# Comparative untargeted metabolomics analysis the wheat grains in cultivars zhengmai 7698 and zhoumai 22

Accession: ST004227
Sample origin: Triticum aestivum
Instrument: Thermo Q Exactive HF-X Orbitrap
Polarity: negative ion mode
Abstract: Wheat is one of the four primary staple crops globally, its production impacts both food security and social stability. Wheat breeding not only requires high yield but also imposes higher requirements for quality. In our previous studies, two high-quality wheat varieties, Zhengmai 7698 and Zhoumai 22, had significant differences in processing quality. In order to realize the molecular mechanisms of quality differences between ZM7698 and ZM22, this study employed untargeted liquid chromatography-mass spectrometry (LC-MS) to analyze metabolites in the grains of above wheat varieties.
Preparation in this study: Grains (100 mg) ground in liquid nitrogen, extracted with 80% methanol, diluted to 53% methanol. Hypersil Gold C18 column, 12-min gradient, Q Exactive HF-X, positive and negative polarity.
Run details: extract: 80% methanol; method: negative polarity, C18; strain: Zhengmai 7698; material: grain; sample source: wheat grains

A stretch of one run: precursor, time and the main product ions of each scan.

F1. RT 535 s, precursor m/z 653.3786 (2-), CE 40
# mz	Abund
301.0013	100
397.1366	80
257.1545	55
255.2330	45
711.1359	38
711.2548	25
141.7259	22
173.3494	19
235.0822	18
277.1822	18
310.6615	17
97.4619	16
90.8567	16

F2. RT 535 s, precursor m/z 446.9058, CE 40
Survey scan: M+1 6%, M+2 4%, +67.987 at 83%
# mz	Abund
174.9554	100
242.9435	45
146.9603	43
225.0073	7
300.9892	7
310.9299	6
118.9666	4

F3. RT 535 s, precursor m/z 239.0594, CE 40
# mz	Abund
223.0281	100
102.9557	53
74.9895	7
91.0219	6
112.9856	5
190.9947	3
149.0098	3

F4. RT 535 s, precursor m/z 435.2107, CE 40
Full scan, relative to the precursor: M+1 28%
# mz	Abund
435.2108	100
167.0870	20
300.9889	12
205.1624	6
419.1855	5
299.2649	2
374.9978	2
159.1250	2
356.0764	2
394.9999	2
192.1812	2
159.1404	2
152.1753	2

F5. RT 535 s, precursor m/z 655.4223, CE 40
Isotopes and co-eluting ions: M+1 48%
# mz	Abund
213.9250	100
301.0036	24
59.0130	23
277.1843	18
213.9503	15
167.8311	7

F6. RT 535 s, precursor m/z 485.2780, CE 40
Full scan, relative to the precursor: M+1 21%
# mz	Abund
485.2791	100
300.9903	55
96.9590	43
79.9566	9
203.9985	7
159.0637	7
95.0834	6
238.9974	6

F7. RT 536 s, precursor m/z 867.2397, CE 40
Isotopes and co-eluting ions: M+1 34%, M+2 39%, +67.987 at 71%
# mz	Abund
300.9813	100
711.2010	44
698.3667	26
115.0621	18

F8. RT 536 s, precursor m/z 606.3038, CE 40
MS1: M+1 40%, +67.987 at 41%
# mz	Abund
300.9772	100
112.9854	82
301.0143	61
457.9893	53
590.2209	52
308.2577	46
301.0362	38

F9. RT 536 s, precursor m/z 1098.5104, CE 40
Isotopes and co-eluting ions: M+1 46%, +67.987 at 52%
# mz	Abund
216.7830	100
112.9854	41
300.9806	28
248.9622	17
606.8536	13
148.1251	11

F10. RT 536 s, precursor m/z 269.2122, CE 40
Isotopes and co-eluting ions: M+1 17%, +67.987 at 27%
# mz	Abund
269.2125	100
228.9889	11
248.9976	10
223.2063	10
132.9796	4
200.9986	3
240.9912	3
116.9955	3
209.0052	2
220.9852	2
188.9972	2
178.9927	2
117.9083	2

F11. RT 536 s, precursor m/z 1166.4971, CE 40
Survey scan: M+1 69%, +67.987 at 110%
# mz	Abund
300.9745	100
112.9853	56
301.0170	55
773.1670	29
248.9633	28
183.1692	27
256.8730	26

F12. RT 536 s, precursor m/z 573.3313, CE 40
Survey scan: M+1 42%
# mz	Abund
573.3318	100
96.9591	37
301.0032	20
164.9279	18
174.9578	14
505.3127	9
146.9615	7
255.2354	5
136.9318	5
179.0434	5
327.3881	4

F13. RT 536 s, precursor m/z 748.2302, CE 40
# mz	Abund
300.9907	100
281.2514	42
710.9720	32
255.2347	31
152.9962	28
279.2358	25
256.2382	18
280.2382	17
86.9514	15
78.9583	15
171.0590	15
405.9991	15
194.8456	14

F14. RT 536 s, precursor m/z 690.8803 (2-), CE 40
# mz	Abund
215.2068	100
215.1806	44
300.9741	25
339.1503	15
445.8002	15
718.5644	14
507.7159	14
738.9586	13
345.8812	13
554.9961	12
268.8272	12
189.3555	12

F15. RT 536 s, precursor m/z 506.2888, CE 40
# mz	Abund
279.2330	100
281.2396	72
280.2366	61
300.9904	49
438.2691	22
241.2202	16
78.9584	15
278.2240	7
315.6937	6
144.0684	5
82.0435	5
74.9350	5

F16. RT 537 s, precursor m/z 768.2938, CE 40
# mz	Abund
279.2328	100
281.2483	54
280.2366	45
78.9579	15
300.9973	11
168.0446	6
279.2007	4
224.0699	3
112.9849	3

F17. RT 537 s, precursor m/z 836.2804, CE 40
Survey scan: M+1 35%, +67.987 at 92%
# mz	Abund
300.9919	100
710.6602	21
112.9852	19
59.0067	18
489.0846	15
443.7321	14
228.0633	13

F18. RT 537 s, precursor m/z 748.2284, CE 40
# mz	Abund
216.2646	100
255.2361	42
279.2371	38
281.2525	30
78.9582	22
301.0021	22
256.2387	14
544.2668	13
64.0113	12
279.2018	12
220.9647	12
104.0741	11

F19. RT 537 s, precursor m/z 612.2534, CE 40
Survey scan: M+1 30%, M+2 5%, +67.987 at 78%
# mz	Abund
476.2790	100
279.2333	96
300.9818	59
544.2718	26
78.9587	23
196.0395	21
518.7001	11
470.2184	9
78.9134	8
94.9828	8

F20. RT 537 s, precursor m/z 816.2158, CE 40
# mz	Abund
214.7703	100
300.9956	41
629.6861	17
601.9835	11
279.2317	11
775.0244	11

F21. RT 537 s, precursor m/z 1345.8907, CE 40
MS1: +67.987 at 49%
# mz	Abund
300.9936	100
279.2335	83
504.3086	55
766.5383	35
1203.6780	26
339.2695	23
1312.8414	22
412.1043	20
596.1279	19

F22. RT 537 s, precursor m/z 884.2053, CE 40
# mz	Abund
214.8878	100
214.9143	84
300.9959	57
412.4256	18
291.8526	17
233.2689	16
73.0378	14

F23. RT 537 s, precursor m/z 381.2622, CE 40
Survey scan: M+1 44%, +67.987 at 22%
# mz	Abund
313.2747	100
381.2617	40
300.9998	30
174.9577	12
176.9616	8
146.9624	6
340.9921	6
70.9457	3

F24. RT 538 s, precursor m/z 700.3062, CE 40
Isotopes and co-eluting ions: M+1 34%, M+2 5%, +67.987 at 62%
# mz	Abund
112.9844	100
300.9753	29
301.0163	16
180.9741	10
66.9099	7

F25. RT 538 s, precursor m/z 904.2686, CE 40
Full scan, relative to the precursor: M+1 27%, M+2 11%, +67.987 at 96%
# mz	Abund
300.9878	100
710.1743	36
112.9853	18
716.0099	16
248.9635	14
310.8227	14
439.8211	13
226.2252	12
220.1942	12
165.0937	12

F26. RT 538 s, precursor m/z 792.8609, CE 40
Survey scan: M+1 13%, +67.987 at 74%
# mz	Abund
215.2239	100
300.9964	48
215.2497	45
336.1673	14
169.9093	14
132.8836	13

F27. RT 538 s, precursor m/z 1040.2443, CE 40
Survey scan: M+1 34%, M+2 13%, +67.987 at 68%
# mz	Abund
300.9980	100
709.9357	28
710.0620	21
112.9850	17
310.1624	15
937.1486	13

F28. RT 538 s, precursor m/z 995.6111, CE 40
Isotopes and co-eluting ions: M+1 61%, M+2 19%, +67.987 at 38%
# mz	Abund
213.7881	100
476.2778	92
279.2332	90
300.9965	24
78.9586	20
196.0386	12
157.9782	7
347.9110	6
257.1596	5
102.9567	5

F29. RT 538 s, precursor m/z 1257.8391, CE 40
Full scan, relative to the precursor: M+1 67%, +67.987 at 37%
# mz	Abund
279.2327	100
476.2785	98
300.9702	20
301.0135	18
710.1504	11
140.0102	10
196.0366	7
226.1558	5
516.2371	4
1145.2974	4
707.7128	4

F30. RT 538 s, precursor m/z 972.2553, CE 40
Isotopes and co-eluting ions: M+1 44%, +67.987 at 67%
# mz	Abund
300.9824	100
709.6833	34
704.5889	16
119.1148	13
324.6588	12
73.0274	11

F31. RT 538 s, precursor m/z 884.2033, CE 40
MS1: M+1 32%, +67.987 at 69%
# mz	Abund
301.0232	100
300.9603	97
763.9902	59
342.6527	51
288.8315	46
272.9937	41

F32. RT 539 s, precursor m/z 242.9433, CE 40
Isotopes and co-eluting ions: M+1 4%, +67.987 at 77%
# mz	Abund
174.9554	100
146.9602	73
118.9651	15
160.9758	4

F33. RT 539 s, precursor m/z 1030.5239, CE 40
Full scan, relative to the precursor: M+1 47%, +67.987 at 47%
# mz	Abund
300.9707	100
301.0131	94
112.9847	72
711.1442	61
427.7918	35
454.2432	35
523.6954	31
495.8007	30

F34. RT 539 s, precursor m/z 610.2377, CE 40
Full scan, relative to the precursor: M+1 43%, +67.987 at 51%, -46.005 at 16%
# mz	Abund
542.2505	100
152.9950	99
78.9579	52
110.9744	52
300.9896	44
610.2466	42
279.2360	18
174.9782	10
542.3352	10
262.0134	10
193.9570	8
279.7679	8
386.3026	8
402.1461	7

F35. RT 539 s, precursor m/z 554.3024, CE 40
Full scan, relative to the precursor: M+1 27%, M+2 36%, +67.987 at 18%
# mz	Abund
279.2328	100
504.3095	67
301.0066	43
300.9635	18
152.9961	6
261.7643	6
245.9677	6
503.5178	6
152.0003	5
413.3727	5
348.0926	5
215.9890	5
51.9863	4

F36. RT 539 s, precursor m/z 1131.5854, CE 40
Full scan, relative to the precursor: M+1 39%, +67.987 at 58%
# mz	Abund
279.2377	100
300.9749	96
301.0159	49
476.2813	45
544.2682	39
711.1791	32
1030.7169	30
215.1982	29
808.3888	27
303.1218	27
159.0997	24

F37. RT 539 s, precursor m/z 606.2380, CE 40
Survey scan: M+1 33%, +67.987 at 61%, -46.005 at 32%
# mz	Abund
213.9044	100
300.9898	32
213.8788	17
78.9582	14
560.2372	12
418.3905	7
472.8357	7
488.8892	6
308.3622	6
157.0004	6
109.0400	6

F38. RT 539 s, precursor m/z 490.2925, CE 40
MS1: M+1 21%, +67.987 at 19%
# mz	Abund
279.2332	100
490.2955	69
300.9774	23
78.9587	14
210.0557	8
301.0206	7
154.0280	5
228.0658	3

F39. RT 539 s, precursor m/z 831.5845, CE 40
# mz	Abund
300.9926	100
300.9318	33
416.0739	26
725.5297	25
221.8387	23
652.0312	23

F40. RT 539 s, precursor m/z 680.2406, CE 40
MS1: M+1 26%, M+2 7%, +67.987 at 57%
# mz	Abund
279.2329	100
476.2778	97
301.0005	29
544.2757	24
78.9585	21
196.0399	19
112.9856	18
414.9796	9
112.8607	8
477.1859	8
52.9195	8
152.9963	8
290.9511	8
367.0300	7

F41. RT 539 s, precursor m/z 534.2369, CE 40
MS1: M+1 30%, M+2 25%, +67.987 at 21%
# mz	Abund
279.2330	100
476.2786	74
534.2370	61
300.9920	31
78.9579	28
196.0402	10
140.0127	8
152.9965	4
171.0072	4
346.7882	3
312.2964	3
389.7569	3
278.2142	3

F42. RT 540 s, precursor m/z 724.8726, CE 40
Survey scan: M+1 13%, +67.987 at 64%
# mz	Abund
300.9961	100
711.0244	28
279.2358	20
152.9966	15
342.7283	11
195.0639	10
101.1006	10
105.1165	9

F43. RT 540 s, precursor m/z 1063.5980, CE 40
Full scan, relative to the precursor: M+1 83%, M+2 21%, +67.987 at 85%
# mz	Abund
300.9865	100
214.0002	81
213.9801	61
279.2329	59
476.2863	47
214.0209	42
711.1469	21
214.0500	16
78.9586	16
213.9589	15
231.9994	13
953.9416	12

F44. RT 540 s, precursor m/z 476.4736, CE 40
# mz	Abund
279.2331	100
78.9579	41
196.0377	10
152.9951	9
171.0058	7
140.0109	5

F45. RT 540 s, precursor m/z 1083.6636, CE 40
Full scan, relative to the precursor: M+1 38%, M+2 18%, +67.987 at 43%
# mz	Abund
300.9757	100
279.2348	51
504.3149	46
301.0172	44
710.2344	42
686.0258	26
269.7137	22

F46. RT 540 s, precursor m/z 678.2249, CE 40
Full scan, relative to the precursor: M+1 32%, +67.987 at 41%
# mz	Abund
300.9691	100
301.0138	95
610.2403	91
152.9967	84
78.9585	47
542.2562	28
277.8231	21
485.3113	20
526.1644	20
331.3503	19
203.8664	18

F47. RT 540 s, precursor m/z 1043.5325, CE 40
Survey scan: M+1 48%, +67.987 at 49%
# mz	Abund
300.9933	100
476.2804	83
279.2336	70
710.4626	34
78.9584	30
944.5283	17
202.7823	16
232.2403	15
375.7682	15
98.9135	15
628.0552	14
177.0387	12

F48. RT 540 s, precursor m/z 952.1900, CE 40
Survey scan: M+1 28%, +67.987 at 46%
# mz	Abund
213.9999	100
300.9800	86
213.9797	68
214.0204	52
710.3383	23
213.9563	22
214.0741	21
214.0456	21
86.9916	15
137.1452	13
416.8604	13
190.1003	13

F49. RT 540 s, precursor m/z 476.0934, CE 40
# mz	Abund
279.2331	100
78.9579	40
171.0055	11
196.0375	10
152.9949	10
214.1293	7
140.0107	6
214.1558	3
300.9853	3

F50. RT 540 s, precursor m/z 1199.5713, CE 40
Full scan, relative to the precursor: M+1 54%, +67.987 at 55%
# mz	Abund
300.9742	100
279.2369	96
301.0157	72
476.2862	71
710.5267	64
544.2726	42
595.3850	36
741.1086	34
829.2912	33
516.9435	33
287.8485	28
756.1224	27

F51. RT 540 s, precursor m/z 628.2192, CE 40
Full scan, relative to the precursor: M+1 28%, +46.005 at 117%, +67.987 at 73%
# mz	Abund
300.9780	100
560.2402	43
78.9584	31
196.0396	17
473.9659	13
461.1342	12
171.0501	12
95.0347	12
120.9396	12
197.9426	11

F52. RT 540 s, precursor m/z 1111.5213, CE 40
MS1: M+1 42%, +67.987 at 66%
# mz	Abund
476.2774	100
279.2363	78
301.0163	61
300.9593	59
78.9583	36
442.2846	22
411.8494	22
960.4155	22
741.3864	21
303.2637	19
671.5518	19
86.0915	16

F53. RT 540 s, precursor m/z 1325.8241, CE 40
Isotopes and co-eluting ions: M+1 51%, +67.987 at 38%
# mz	Abund
476.2798	100
220.0841	91
279.2327	69
300.9833	36
544.2632	24
956.6885	21
603.8833	21
107.1155	18

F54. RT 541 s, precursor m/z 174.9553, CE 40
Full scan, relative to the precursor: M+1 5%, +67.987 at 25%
# mz	Abund
146.9602	100
118.9651	29
174.9554	16
160.9759	5

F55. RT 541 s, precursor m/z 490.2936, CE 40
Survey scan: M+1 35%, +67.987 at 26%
# mz	Abund
279.2330	100
490.2945	55
78.9579	16
210.0535	9
154.0266	4
300.9764	4

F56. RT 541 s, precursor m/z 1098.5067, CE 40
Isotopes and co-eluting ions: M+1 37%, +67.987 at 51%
# mz	Abund
301.0127	100
300.9689	94
112.9862	32
326.9853	21
319.2815	21
344.3007	19

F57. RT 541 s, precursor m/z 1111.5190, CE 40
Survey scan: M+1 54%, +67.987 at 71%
# mz	Abund
300.9792	100
476.2863	44
711.1597	36
279.2369	29
650.1378	13
163.8936	13
547.6797	13
99.9592	12

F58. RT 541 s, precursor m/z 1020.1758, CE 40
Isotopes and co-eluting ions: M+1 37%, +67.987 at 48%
# mz	Abund
301.0021	100
152.9967	39
78.9582	31
710.2632	30
542.2576	21
710.3915	19

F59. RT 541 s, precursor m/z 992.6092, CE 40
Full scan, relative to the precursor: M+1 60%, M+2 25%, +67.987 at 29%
# mz	Abund
300.9709	100
301.0153	67
710.8124	50
979.5519	31
544.3278	30
476.2808	30
308.3370	29
877.8267	28
901.5382	27
417.0988	27
351.3597	25
86.9515	23

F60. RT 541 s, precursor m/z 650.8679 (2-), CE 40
# mz	Abund
300.9924	100
715.1067	31
174.9546	23
242.9441	12
146.9592	11
737.0460	9
89.9314	9
378.9232	8
136.5402	8
93.2479	8
214.3745	8
171.6793	7
130.9428	7
574.8335	7

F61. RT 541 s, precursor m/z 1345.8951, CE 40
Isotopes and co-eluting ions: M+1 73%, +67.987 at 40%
# mz	Abund
301.0065	100
279.2316	83
504.3078	44
766.5406	40
711.0290	35
619.0816	26
434.7640	24
206.8153	20

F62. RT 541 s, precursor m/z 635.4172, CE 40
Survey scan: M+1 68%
# mz	Abund
301.0089	100
196.0398	46
200.8033	38
327.8712	33
298.7285	31
155.9174	31
230.1703	30
169.2101	30
215.1495	28
125.0746	27

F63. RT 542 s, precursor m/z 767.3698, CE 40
# mz	Abund
279.2330	100
280.2367	62
78.9580	11
300.9922	6
279.2013	4

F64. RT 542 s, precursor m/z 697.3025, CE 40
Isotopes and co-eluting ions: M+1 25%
# mz	Abund
301.0063	100
300.9630	34
112.9849	14
446.0457	13
488.3022	11
356.0390	11
554.2100	10
475.2085	10
113.0723	10

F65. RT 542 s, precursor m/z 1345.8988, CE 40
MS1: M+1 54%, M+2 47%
# mz	Abund
301.0003	100
279.2331	28
710.3222	27
504.3129	23
403.4056	15
898.0607	15
161.1995	15
391.8524	15
319.2175	14
318.9113	14
198.9247	13

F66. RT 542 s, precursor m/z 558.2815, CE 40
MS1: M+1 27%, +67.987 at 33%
# mz	Abund
490.2940	100
279.2329	92
78.9580	18
300.9826	15
210.0564	10
558.2846	8
152.9963	6
279.2013	5
242.2232	3

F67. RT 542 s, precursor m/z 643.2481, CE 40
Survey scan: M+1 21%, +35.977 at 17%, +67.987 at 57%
# mz	Abund
213.9940	100
214.0148	74
301.0018	68
213.9731	53
279.2361	39
507.2787	37
214.0673	23
214.0414	23
213.9460	21
159.0928	14
543.3724	14
61.9206	13

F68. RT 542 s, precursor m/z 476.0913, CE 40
# mz	Abund
78.9578	100
279.2328	81
171.0056	30
152.9949	26
300.9867	11
96.9683	9
196.0375	7
52.9192	5
140.0107	5

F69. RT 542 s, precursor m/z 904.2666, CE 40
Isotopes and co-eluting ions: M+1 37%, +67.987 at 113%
# mz	Abund
300.9842	100
710.5286	29
315.2715	18
103.0907	15
322.3415	15
788.6868	15
66.9959	13

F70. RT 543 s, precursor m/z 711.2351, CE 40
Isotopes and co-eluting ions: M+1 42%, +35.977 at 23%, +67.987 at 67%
# mz	Abund
301.0110	100
300.9680	75
507.2816	64
279.2360	60
492.3528	34
500.2512	30
63.9095	29
120.0968	28
71.0957	26

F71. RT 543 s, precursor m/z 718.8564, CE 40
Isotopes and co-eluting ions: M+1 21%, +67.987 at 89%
# mz	Abund
300.9993	100
282.2539	43
300.9444	36
443.3710	35
184.0425	32
714.3892	31
322.0607	31
535.1830	30
472.2270	30
280.8083	29
153.8046	29
374.9093	29
146.8135	27

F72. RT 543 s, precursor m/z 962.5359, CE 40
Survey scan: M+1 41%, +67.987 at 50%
# mz	Abund
301.0045	100
112.9858	91
223.0288	23
590.6311	23

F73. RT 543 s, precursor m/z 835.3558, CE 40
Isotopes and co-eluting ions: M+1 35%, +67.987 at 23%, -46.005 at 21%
# mz	Abund
300.9953	100
523.1779	29
767.4537	28
73.9013	28
410.4363	25
481.8621	24
121.1496	21

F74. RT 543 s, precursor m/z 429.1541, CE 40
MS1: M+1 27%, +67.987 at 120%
# mz	Abund
293.1792	100
96.9590	39
213.9921	27
214.0127	22
361.1669	19
89.0241	16
301.0052	14
157.0127	13
213.9710	10
214.0356	7
214.0651	5
225.0005	5
214.2652	5
97.1118	4

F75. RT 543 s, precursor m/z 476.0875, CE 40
# mz	Abund
78.9578	100
279.2328	71
171.0057	31
152.9949	25
96.9685	9
196.0372	9
213.9892	8
402.2414	4
52.9189	4
140.0107	4

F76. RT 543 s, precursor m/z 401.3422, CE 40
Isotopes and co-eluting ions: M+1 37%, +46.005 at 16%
# mz	Abund
401.3425	100
300.9852	5
359.3318	3
112.9856	3
81.0334	1
122.0372	1
340.9939	1
357.0751	1
385.8399	1
139.0398	1
381.0023	1

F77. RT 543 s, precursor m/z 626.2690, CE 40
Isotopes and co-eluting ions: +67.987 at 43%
# mz	Abund
219.7808	100
300.9777	27
621.8889	22
490.2975	21
117.9691	20
593.3902	19
360.1435	18
69.9241	17

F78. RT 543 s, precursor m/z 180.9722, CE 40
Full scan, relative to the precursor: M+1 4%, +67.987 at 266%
# mz	Abund
112.9843	100
101.0231	3

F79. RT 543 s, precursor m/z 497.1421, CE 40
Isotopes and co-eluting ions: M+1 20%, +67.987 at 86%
# mz	Abund
293.1794	100
96.9590	35
361.1676	23
217.2571	14
89.0238	12
300.9848	10
157.0121	9
112.9851	8
450.9692	5
385.9283	5
224.9395	4
127.9444	4

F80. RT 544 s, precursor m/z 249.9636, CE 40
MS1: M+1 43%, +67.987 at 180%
# mz	Abund
112.9845	100
113.9879	94
213.9979	39
213.9767	22
214.0196	20
217.2556	19
214.0766	8
213.9475	6
214.0464	6
213.8916	5
213.8620	5
217.2217	5

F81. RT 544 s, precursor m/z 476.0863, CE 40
# mz	Abund
78.9579	100
279.2330	70
171.0058	25
152.9949	23
96.9686	8
300.9700	8
196.0368	7
301.0135	6
140.0110	4
52.9188	4

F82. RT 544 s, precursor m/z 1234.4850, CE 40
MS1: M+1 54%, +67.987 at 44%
# mz	Abund
216.2464	100
216.2200	95
300.9826	42
112.9842	32
1219.5743	27
1208.4833	26
509.1849	24
454.2872	21
351.9911	20
103.8875	18

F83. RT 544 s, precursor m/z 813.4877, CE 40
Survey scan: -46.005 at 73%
# mz	Abund
300.9842	100
627.4847	21
710.4338	19
642.5439	19
159.1785	19
181.9972	15

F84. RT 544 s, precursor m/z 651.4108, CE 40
# mz	Abund
301.0040	100
300.9613	34
174.9559	28
136.0235	18
374.2405	15
408.9771	14

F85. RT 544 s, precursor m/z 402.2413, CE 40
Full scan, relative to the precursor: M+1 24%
# mz	Abund
78.9578	100
402.2430	58
96.9684	14
301.0078	8
300.9662	3

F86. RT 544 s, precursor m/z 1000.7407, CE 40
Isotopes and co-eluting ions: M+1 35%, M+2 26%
# mz	Abund
279.2322	100
300.9774	81
1000.7393	67
710.3342	24
301.0186	19
159.1218	17
147.8450	14
509.2479	13
78.9582	13
88.9441	12

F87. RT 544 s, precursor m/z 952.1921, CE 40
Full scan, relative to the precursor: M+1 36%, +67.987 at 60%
# mz	Abund
300.9796	100
709.8979	40
415.9423	17
591.4309	17
765.6752	17
396.1222	16
332.9617	15
326.3484	15
173.0652	15
402.1089	15
531.3206	14

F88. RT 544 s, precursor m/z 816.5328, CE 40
# mz	Abund
300.9955	100
713.2382	25
279.2362	14
232.2779	9
568.7988	9
106.9344	8

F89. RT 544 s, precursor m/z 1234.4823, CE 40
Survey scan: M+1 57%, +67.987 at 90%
# mz	Abund
301.0227	100
300.9627	95
112.9837	76
248.9612	50
934.5841	39
220.0151	37
549.6855	32
713.1460	32
272.9697	31
1134.4668	30
91.9828	29
330.6521	28
198.2219	27

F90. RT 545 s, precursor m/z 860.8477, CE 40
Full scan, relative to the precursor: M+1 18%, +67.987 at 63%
# mz	Abund
214.1880	100
214.1619	43
300.9969	39
755.6851	12
807.9308	12
534.2171	11
620.5843	10
408.8144	10
189.9908	9
107.8677	9

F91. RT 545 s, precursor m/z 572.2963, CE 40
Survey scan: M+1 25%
# mz	Abund
504.3103	100
279.2326	92
300.9870	56
78.9583	15
224.0709	9
572.2987	8
152.9966	7
277.8242	6
56.0341	5
